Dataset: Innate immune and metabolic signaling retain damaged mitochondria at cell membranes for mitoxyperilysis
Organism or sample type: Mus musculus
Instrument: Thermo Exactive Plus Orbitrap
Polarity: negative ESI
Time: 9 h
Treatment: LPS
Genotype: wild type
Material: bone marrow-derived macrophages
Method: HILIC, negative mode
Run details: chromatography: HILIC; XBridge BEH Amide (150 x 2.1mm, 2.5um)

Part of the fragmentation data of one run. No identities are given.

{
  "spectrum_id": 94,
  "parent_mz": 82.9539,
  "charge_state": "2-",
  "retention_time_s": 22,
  "peaks": [[51.3054,5],[63.8851,5],[65.5068,6],[66.9588,28],[82.9539,1000]]
}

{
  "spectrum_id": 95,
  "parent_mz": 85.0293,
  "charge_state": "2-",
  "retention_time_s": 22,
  "peaks": [[53.3712,135],[54.5447,137],[55.3565,134],[57.1766,160],[59.3915,153],[67.6491,143],[78.0141,175],[78.6328,164],[82.1912,178],[85.0294,1000]]
}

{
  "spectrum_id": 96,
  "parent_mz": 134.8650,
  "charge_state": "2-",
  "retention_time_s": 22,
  "peaks": [[52.8737,8],[69.4625,8],[78.3550,7],[81.4122,7],[84.4843,8],[107.3531,7],[118.5648,7],[121.4505,7],[134.8654,1000],[149.3904,8]]
}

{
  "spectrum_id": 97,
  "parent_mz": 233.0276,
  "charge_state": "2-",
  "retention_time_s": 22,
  "peaks": [[91.6318,44],[91.6342,38],[108.0217,134],[125.0106,27],[141.0016,71],[147.0387,30],[173.3517,32],[175.0764,28],[227.3653,37],[233.0279,1000]]
}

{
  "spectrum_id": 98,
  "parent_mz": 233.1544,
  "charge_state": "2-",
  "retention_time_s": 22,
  "peaks": [[108.0217,53],[141.0017,90],[155.9889,20],[168.8503,14],[169.0657,17],[174.4237,15],[214.9138,16],[233.1548,1000],[236.4679,15],[238.3870,14]]
}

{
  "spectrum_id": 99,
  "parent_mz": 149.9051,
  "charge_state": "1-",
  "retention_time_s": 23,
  "peaks": [[105.9549,805],[114.9363,1000],[133.0156,85]]
}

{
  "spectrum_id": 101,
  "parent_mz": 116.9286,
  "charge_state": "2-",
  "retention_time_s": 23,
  "peaks": [[73.0291,9],[99.9258,110],[116.9286,1000]]
}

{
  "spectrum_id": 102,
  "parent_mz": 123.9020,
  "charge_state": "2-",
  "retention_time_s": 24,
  "peaks": [[123.9022,1000]]
}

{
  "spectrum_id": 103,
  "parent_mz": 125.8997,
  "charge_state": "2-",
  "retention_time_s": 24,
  "peaks": [[125.8999,1000],[125.9289,56]]
}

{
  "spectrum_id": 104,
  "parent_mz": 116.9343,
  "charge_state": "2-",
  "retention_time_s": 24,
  "peaks": [[73.0292,19],[99.9258,243],[116.9342,1000]]
}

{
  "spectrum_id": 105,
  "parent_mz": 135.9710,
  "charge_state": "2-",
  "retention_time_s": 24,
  "peaks": [[80.9649,63],[105.9605,19],[109.9421,73],[135.9711,1000]]
}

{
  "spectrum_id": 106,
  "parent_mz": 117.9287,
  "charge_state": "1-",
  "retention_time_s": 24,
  "peaks": [[100.9260,112],[114.9295,6],[117.9287,1000]]
}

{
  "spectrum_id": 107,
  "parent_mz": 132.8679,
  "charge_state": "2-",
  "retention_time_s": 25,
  "peaks": [[63.7268,7],[65.3982,8],[75.4502,7],[101.4152,8],[116.3736,8],[130.8721,7],[132.8680,1000],[135.0126,7],[135.7640,7],[148.9137,7]]
}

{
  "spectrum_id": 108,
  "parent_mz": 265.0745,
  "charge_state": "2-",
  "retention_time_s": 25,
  "peaks": [[56.1411,88],[59.0133,1000],[60.7017,82],[74.9242,87],[91.6332,112],[96.9601,461],[111.9249,89],[115.5291,79],[122.9695,86],[201.7326,93]]
}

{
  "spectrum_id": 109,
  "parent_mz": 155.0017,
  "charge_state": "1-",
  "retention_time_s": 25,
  "peaks": [[63.9799,799],[65.8834,742],[80.0257,882],[119.0426,1000]]
}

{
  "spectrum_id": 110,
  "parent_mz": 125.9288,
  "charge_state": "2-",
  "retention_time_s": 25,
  "peaks": [[125.8998,1000],[125.9289,63]]
}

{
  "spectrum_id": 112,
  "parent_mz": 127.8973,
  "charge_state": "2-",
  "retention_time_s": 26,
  "peaks": [[86.0246,6],[95.2875,6],[110.5134,6],[114.6268,8],[117.8910,7],[122.3631,6],[126.2633,6],[127.8974,1000],[132.0822,6],[134.3511,6]]
}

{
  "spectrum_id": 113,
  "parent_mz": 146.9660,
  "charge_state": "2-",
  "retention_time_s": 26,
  "peaks": [[61.9879,1000]]
}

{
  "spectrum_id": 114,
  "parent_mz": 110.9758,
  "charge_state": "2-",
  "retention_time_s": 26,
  "peaks": [[66.7529,8],[68.2178,6],[75.4517,7],[79.9570,68],[80.9648,11],[92.5971,10],[94.7449,7],[95.9522,16],[103.5858,7],[110.9758,1000]]
}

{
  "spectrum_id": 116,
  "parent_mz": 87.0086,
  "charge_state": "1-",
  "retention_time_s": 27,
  "peaks": [[58.9767,123],[66.0297,133],[87.0087,1000]]
}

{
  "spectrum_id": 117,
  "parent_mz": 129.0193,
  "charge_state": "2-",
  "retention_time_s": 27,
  "peaks": [[50.5652,70],[57.0339,81],[65.9079,74],[68.6340,98],[72.3677,69],[73.9542,71],[76.6797,79],[85.0293,1000],[91.6209,72],[114.0246,85]]
}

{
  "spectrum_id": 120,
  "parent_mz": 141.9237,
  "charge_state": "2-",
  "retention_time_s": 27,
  "peaks": [[99.9258,1000],[109.9340,669],[141.9239,255]]
}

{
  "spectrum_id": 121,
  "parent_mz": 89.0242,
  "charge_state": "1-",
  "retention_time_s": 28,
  "peaks": [[51.8901,56],[52.6074,53],[54.6344,49],[56.4591,46],[57.5461,52],[63.0654,63],[81.1158,65],[89.0243,1000]]
}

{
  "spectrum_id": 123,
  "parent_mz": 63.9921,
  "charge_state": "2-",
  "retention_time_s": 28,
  "peaks": [[63.9620,50],[63.9921,1000]]
}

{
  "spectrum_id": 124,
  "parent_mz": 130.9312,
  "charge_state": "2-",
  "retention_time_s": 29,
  "peaks": [[66.0996,22],[71.5130,20],[74.2474,19],[87.0449,34],[91.6319,20],[103.0575,19],[130.9313,1000]]
}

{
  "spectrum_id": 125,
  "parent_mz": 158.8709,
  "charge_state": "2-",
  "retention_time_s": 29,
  "peaks": [[116.9285,48],[123.9021,1000],[158.8712,63]]
}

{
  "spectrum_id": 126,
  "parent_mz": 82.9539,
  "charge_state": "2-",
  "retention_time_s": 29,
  "peaks": [[59.3684,7],[66.0772,8],[66.9587,48],[67.9129,7],[81.4510,7],[82.9539,1000],[85.1772,8],[85.9306,8],[89.9605,7],[91.6325,7]]
}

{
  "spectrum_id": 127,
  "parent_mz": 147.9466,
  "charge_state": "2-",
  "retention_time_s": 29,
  "peaks": [[103.9567,1000],[147.9468,78]]
}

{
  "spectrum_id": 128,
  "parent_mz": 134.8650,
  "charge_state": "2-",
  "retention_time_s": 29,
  "peaks": [[51.6428,10],[65.7047,9],[72.9432,9],[85.1219,10],[85.3590,10],[91.6325,15],[96.8076,10],[134.8654,1000]]
}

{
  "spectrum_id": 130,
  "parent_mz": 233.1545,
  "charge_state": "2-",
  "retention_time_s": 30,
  "peaks": [[78.6009,22],[89.7781,24],[91.6338,37],[108.0216,51],[128.8249,23],[131.0477,21],[141.0015,48],[176.8803,24],[207.3125,23],[233.1549,1000]]
}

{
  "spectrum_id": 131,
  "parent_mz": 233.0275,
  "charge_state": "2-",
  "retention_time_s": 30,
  "peaks": [[56.1395,18],[108.0217,80],[116.4555,18],[137.1388,20],[141.0016,97],[155.9889,24],[175.4524,19],[195.5128,19],[233.0279,1000],[251.8253,22]]
}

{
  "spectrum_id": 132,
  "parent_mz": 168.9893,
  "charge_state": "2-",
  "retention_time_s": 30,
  "peaks": [[59.0724,99],[77.0426,102],[79.3439,105],[80.8005,122],[102.3041,117],[112.5067,132],[125.0972,149],[134.8654,505],[168.9897,1000],[181.7243,112]]
}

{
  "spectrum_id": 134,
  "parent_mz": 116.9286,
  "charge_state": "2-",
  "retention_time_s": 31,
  "peaks": [[73.0292,8],[99.9258,111],[116.9287,1000]]
}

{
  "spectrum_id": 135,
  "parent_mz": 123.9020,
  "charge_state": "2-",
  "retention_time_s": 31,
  "peaks": [[123.9021,1000]]
}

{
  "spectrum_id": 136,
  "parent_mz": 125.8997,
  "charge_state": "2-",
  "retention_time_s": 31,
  "peaks": [[71.4322,6],[125.8999,1000]]
}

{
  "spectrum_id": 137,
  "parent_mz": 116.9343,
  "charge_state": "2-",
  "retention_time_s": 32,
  "peaks": [[73.0291,15],[99.9258,204],[116.9343,1000]]
}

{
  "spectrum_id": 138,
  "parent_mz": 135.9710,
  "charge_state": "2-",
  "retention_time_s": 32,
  "peaks": [[80.9650,63],[105.9605,24],[109.9420,58],[135.9711,1000]]
}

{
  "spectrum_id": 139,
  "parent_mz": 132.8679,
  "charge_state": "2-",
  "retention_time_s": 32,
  "peaks": [[70.0523,9],[70.5252,8],[70.9828,8],[75.0611,10],[85.5352,10],[87.7258,8],[90.6460,9],[107.8553,9],[132.8680,1000],[139.5590,11]]
}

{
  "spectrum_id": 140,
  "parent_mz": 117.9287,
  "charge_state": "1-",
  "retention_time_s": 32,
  "peaks": [[100.9260,98],[101.0166,6],[117.9287,1000]]
}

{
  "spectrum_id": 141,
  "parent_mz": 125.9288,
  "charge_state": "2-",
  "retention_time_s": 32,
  "peaks": [[71.4335,96],[125.9289,1000]]
}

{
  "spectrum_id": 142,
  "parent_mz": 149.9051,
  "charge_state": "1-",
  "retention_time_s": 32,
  "peaks": [[105.9549,502],[114.9364,1000]]
}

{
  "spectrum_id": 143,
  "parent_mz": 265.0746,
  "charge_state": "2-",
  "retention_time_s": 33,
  "peaks": [[59.0133,1000],[96.9601,892],[102.8018,118],[107.5700,142],[143.1208,138],[152.4393,127],[165.6734,153],[189.6947,148],[221.2743,139],[275.3163,134]]
}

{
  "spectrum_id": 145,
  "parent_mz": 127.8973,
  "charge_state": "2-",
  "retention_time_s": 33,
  "peaks": [[53.5284,5],[55.1164,5],[57.2752,6],[68.5289,6],[91.6332,7],[127.8974,1000],[146.0525,5]]
}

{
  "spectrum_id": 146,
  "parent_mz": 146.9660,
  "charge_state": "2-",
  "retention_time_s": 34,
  "peaks": [[61.9879,1000]]
}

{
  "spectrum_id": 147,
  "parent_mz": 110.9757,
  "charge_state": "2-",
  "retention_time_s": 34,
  "peaks": [[52.1363,7],[55.6727,7],[59.9534,7],[62.2044,9],[68.3435,8],[79.9571,90],[84.1930,7],[95.9345,16],[110.9758,1000],[125.1100,9]]
}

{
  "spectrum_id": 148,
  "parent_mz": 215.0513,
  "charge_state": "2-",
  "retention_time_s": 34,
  "peaks": [[66.1010,10],[96.5161,10],[106.0076,11],[114.9363,95],[116.9344,47],[125.9000,19],[174.9281,12],[175.3283,15],[177.1586,11],[215.0516,1000]]
}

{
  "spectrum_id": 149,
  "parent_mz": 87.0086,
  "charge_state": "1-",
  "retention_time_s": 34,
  "peaks": [[50.3579,128],[52.3530,128],[71.8176,153],[74.9341,150],[87.0086,1000]]
}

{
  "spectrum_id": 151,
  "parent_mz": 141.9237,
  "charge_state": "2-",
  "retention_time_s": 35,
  "peaks": [[91.6332,30],[99.9258,1000],[109.9339,781],[141.9239,436]]
}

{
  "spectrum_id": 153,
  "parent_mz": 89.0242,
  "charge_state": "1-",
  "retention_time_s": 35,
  "peaks": [[54.9207,61],[59.0760,73],[79.9839,80],[89.0243,1000]]
}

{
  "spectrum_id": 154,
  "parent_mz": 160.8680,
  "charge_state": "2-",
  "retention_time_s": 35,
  "peaks": [[123.9022,528],[125.8999,1000],[160.8687,152]]
}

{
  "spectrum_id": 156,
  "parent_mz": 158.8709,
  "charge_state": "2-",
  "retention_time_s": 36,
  "peaks": [[116.9287,56],[123.9021,1000],[158.8709,65]]
}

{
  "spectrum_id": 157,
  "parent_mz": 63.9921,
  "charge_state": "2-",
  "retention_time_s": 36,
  "peaks": [[63.9619,44],[63.9921,1000]]
}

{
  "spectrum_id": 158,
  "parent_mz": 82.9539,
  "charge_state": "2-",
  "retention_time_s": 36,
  "peaks": [[50.9182,7],[53.3568,7],[56.3577,6],[63.2132,7],[66.9588,41],[75.9546,7],[82.9539,1000],[85.5790,8],[100.7627,7],[101.4543,8]]
}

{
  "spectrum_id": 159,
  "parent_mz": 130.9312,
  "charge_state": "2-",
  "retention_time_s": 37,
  "peaks": [[77.0906,29],[87.0451,47],[88.6657,25],[91.3447,31],[91.6342,32],[130.9313,1000],[135.5466,26],[137.9652,26],[142.7727,28],[144.0184,26]]
}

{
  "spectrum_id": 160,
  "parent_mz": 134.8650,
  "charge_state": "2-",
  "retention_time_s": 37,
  "peaks": [[53.6368,8],[56.1635,9],[57.9274,8],[59.3440,8],[63.5502,9],[77.3065,8],[77.6158,9],[97.0067,9],[129.2858,10],[134.8655,1000]]
}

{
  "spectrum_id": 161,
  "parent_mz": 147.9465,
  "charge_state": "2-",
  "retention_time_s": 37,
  "peaks": [[103.9568,1000],[147.9468,44]]
}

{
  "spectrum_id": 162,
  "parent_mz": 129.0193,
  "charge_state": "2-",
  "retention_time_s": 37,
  "peaks": [[63.1663,78],[64.7604,79],[85.0293,1000],[92.2995,88],[97.0367,81],[112.1201,96],[117.2983,118],[123.3519,108],[129.0193,96],[144.3729,85]]
}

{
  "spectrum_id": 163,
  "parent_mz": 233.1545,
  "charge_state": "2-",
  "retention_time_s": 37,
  "peaks": [[91.6340,35],[103.5610,25],[111.6934,24],[114.8823,24],[141.0016,140],[203.6824,26],[205.1627,28],[208.8994,33],[221.9940,29],[233.1548,1000]]
}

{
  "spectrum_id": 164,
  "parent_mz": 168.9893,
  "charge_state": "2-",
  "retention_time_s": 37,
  "peaks": [[63.4146,85],[83.8460,86],[119.3584,102],[122.5116,96],[131.3329,98],[132.8684,94],[134.8654,146],[138.4707,92],[158.1698,84],[168.9894,1000]]
}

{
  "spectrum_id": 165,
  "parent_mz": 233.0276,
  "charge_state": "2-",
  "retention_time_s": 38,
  "peaks": [[51.8608,24],[57.1914,23],[73.6693,30],[94.8212,26],[108.0218,48],[116.3820,25],[127.4574,25],[141.0018,67],[224.5143,34],[233.0279,1000]]
}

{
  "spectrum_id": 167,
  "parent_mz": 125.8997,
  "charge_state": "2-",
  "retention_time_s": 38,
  "peaks": [[125.8998,1000],[125.9289,61]]
}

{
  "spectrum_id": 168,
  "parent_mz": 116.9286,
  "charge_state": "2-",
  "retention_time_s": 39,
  "peaks": [[73.0291,9],[99.9258,113],[116.9287,1000]]
}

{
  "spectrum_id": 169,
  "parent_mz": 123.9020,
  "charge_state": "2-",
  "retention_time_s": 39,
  "peaks": [[123.9021,1000]]
}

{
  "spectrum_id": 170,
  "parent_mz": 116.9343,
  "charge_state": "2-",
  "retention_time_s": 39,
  "peaks": [[73.0291,13],[99.9258,195],[116.9343,1000]]
}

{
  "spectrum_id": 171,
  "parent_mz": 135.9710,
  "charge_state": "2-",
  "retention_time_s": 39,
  "peaks": [[79.9570,6],[80.9649,58],[105.9604,23],[109.9420,70],[135.9710,1000]]
}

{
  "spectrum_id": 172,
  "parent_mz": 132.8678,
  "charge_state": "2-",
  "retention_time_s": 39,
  "peaks": [[59.7663,7],[61.8066,8],[91.6334,10],[96.7931,7],[110.1454,8],[115.2585,9],[125.6345,8],[132.8679,1000],[147.0217,8],[150.1625,8]]
}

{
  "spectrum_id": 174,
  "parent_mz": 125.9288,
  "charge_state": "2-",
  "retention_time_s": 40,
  "peaks": [[71.4325,92],[125.9289,1000]]
}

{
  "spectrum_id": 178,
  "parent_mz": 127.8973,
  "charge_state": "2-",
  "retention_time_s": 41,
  "peaks": [[62.0971,5],[67.7589,5],[68.1996,6],[104.5161,5],[119.9601,5],[127.8974,1000]]
}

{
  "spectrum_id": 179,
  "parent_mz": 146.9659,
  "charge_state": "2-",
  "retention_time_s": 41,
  "peaks": [[61.9879,1000]]
}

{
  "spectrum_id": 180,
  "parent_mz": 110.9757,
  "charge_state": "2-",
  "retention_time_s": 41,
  "peaks": [[61.7624,6],[65.8536,7],[67.4473,7],[71.4679,6],[74.7073,6],[79.9570,101],[81.7297,7],[95.9346,25],[95.9521,30],[110.9758,1000]]
}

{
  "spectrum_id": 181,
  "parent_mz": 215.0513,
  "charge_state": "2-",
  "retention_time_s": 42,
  "peaks": [[67.5423,12],[87.4443,11],[92.8033,11],[97.5231,11],[114.9363,99],[116.9345,44],[125.8997,17],[208.6118,11],[215.0515,1000],[223.9661,11]]
}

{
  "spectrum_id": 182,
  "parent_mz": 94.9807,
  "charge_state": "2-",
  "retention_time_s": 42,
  "peaks": [[56.8606,10],[72.2656,10],[76.6974,10],[76.9697,95],[79.9571,289],[80.1474,10],[81.9602,12],[94.9808,1000],[98.2923,11],[99.3747,11]]
}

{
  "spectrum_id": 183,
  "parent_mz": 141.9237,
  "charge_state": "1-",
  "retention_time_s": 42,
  "peaks": [[81.1055,39],[84.9591,36],[94.9812,48],[99.9258,1000],[109.9340,706],[141.9237,364]]
}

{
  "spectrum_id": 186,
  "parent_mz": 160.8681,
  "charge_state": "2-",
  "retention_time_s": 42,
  "peaks": [[123.9021,566],[125.8999,1000],[160.8686,147]]
}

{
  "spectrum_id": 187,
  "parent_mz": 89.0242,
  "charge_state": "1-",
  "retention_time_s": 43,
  "peaks": [[51.2892,111],[57.6059,118],[66.8256,122],[69.5879,113],[75.3678,111],[76.4555,120],[78.9076,114],[85.6082,120],[86.3481,114],[89.0243,1000]]
}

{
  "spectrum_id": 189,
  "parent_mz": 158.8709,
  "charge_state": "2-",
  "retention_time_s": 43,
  "peaks": [[116.9287,76],[123.9021,1000],[158.8709,86]]
}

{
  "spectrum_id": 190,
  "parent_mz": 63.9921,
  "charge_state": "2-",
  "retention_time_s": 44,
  "peaks": [[54.3304,6],[63.9921,1000]]
}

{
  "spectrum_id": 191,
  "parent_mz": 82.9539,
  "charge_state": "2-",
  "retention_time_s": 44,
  "peaks": [[57.2051,7],[57.4495,6],[60.8626,6],[66.9589,26],[68.2635,7],[76.2822,7],[76.3579,7],[82.9539,1000],[92.7582,8],[97.4654,8]]
}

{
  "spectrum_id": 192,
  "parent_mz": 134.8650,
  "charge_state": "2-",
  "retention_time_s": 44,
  "peaks": [[67.1357,8],[85.7326,9],[91.6325,12],[124.1231,11],[134.8654,1000],[138.1129,11]]
}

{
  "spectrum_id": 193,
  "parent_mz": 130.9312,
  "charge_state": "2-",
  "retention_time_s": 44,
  "peaks": [[60.7419,17],[64.3959,17],[69.9423,18],[83.3737,18],[87.0450,32],[88.4261,17],[93.8056,19],[108.5782,20],[122.4860,21],[130.9313,1000]]
}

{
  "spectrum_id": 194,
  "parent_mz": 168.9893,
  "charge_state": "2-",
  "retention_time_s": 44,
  "peaks": [[61.8585,153],[91.6338,162],[118.5104,172],[125.0975,172],[126.4519,161],[134.8653,164],[138.4971,180],[145.2559,186],[162.3167,155],[168.9895,1000]]
}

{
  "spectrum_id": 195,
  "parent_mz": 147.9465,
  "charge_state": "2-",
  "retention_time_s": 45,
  "peaks": [[103.9567,1000],[147.9468,42]]
}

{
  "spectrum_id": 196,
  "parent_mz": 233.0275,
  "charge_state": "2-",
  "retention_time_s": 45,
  "peaks": [[79.3646,32],[91.6326,36],[108.0219,44],[141.0017,75],[179.3799,32],[233.0278,1000],[235.8157,32],[241.5145,32],[242.8445,34],[251.9888,38]]
}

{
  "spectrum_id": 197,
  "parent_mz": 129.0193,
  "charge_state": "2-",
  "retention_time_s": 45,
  "peaks": [[85.0293,1000],[88.2837,137],[92.1134,124],[117.8949,163],[121.3622,124],[129.0193,138],[130.6374,120],[138.6641,121],[141.2925,142],[149.6044,146]]
}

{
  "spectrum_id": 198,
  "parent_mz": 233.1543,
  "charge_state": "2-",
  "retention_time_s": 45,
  "peaks": [[77.8527,30],[86.8057,29],[108.0217,32],[141.0017,68],[148.8450,33],[179.5709,35],[193.1329,30],[199.8663,29],[233.1549,1000],[240.9164,34]]
}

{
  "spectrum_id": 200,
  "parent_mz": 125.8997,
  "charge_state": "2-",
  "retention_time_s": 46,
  "peaks": [[125.8999,1000],[125.9289,56]]
}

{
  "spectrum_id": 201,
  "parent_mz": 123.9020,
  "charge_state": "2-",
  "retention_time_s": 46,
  "peaks": [[123.9021,1000]]
}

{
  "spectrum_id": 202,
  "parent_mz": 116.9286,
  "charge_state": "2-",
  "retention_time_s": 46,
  "peaks": [[73.0291,7],[99.9258,109],[116.9286,1000]]
}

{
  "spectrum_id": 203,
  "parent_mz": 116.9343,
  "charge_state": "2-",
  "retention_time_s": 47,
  "peaks": [[73.0291,12],[99.9258,170],[116.9344,1000]]
}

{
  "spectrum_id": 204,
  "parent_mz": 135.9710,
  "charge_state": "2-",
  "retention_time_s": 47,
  "peaks": [[80.9649,79],[105.9604,21],[109.9420,80],[135.9711,1000]]
}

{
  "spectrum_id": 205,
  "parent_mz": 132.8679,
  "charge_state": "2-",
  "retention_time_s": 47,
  "peaks": [[55.6842,9],[62.7165,9],[75.1611,10],[86.6418,9],[96.9314,10],[109.3564,12],[132.8680,1000],[136.4780,11],[143.7088,11],[154.7433,10]]
}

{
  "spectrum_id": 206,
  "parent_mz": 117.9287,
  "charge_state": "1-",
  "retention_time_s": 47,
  "peaks": [[56.9773,7],[100.9259,103],[117.9287,1000]]
}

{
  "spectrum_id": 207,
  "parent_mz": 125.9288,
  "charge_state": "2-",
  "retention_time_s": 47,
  "peaks": [[71.4329,113],[125.9288,1000]]
}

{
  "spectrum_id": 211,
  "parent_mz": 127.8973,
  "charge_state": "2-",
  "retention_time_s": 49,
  "peaks": [[83.1456,6],[93.3587,6],[108.3533,7],[117.6016,6],[119.7964,7],[125.6916,8],[127.8974,1000],[141.2065,6],[143.6574,7],[147.0198,6]]
}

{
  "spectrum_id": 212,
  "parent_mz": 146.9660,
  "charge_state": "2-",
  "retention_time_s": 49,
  "peaks": [[61.9878,1000]]
}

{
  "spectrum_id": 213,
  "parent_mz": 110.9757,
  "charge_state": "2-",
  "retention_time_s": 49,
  "peaks": [[54.8389,5],[57.2811,6],[70.7900,5],[79.9571,80],[80.9650,7],[87.1487,5],[91.6733,5],[95.9523,11],[110.9758,1000],[112.5332,6]]
}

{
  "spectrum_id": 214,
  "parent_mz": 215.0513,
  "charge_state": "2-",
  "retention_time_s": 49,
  "peaks": [[59.0132,15],[114.9363,120],[116.5176,12],[116.9345,103],[123.3036,15],[125.8996,13],[133.4044,12],[146.4982,12],[215.0515,1000],[232.1580,14]]
}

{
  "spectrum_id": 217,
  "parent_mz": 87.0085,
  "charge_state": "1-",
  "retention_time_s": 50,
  "peaks": [[55.0556,134],[73.0852,147],[87.0086,1000]]
}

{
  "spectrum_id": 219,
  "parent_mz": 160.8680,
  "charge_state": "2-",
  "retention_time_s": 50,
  "peaks": [[123.9021,444],[125.8999,1000],[160.8685,99]]
}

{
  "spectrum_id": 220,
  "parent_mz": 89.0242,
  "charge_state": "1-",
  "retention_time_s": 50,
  "peaks": [[56.2704,97],[57.3551,111],[57.7770,92],[75.5074,95],[80.5076,100],[89.0242,1000]]
}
